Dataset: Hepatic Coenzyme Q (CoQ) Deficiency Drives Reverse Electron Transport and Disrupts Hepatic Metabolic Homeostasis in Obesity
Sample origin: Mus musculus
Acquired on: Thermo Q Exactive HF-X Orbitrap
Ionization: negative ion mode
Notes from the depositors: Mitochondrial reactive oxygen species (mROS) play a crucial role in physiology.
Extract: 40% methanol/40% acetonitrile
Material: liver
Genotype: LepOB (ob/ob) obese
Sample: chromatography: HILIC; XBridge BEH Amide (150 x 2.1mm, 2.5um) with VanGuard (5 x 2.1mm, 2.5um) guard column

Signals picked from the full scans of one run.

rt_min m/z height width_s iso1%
3.23 352.946 1.9e4 28 -
3.23 330.663 1.8e4 22 -
3.23 133.051 1.7e4 14 -
3.23 332.660 1.6e4 17 -
3.25 162.042 2.6e4 6 -
3.25 224.024 1.4e4 38 -
3.25 143.916 1.3e4 24 -
3.27 269.890 1.5e5 27 6
3.27 421.002 3.1e4 35 -
3.27 254.961 2.3e4 35 -
3.27 140.956 1.6e4 50 -
3.27 218.922 1.2e4 17 -
3.30 159.887 3.6e4 22 -
3.30 140.987 2.8e4 29 -
3.30 134.838 2.1e4 28 -
3.30 132.841 2.0e4 27 -
3.30 349.077 1.4e4 6 -
3.32 181.917 3.6e4 11 -
3.32 96.976 2.5e4 32 -
3.34 271.888 1.4e5 28 -
3.34 179.919 9.3e4 28 -
3.34 175.025 4.6e4 7 -
3.34 238.878 1.5e4 31 -
3.37 134.895 2.4e4 20 -
3.37 183.016 1.5e4 6 -
3.39 89.039 3.9e4 6 -
3.39 89.009 3.8e4 4 -
3.39 139.916 1.2e4 27 -
3.41 187.926 3.4e4 7 -
3.41 226.985 1.2e4 14 -
3.44 211.927 3.3e4 5 -
3.44 89.060 1.5e4 10 -
3.46 89.039 1.4e5 5 -
3.46 88.979 8.0e4 4 -
3.46 174.002 6.7e4 15 -
3.48 186.046 1.2e5 7 -
3.48 71.014 6.8e4 8 -
3.48 501.052 4.3e4 7 -
3.48 88.817 3.0e4 11 -
3.48 148.991 2.3e4 11 -
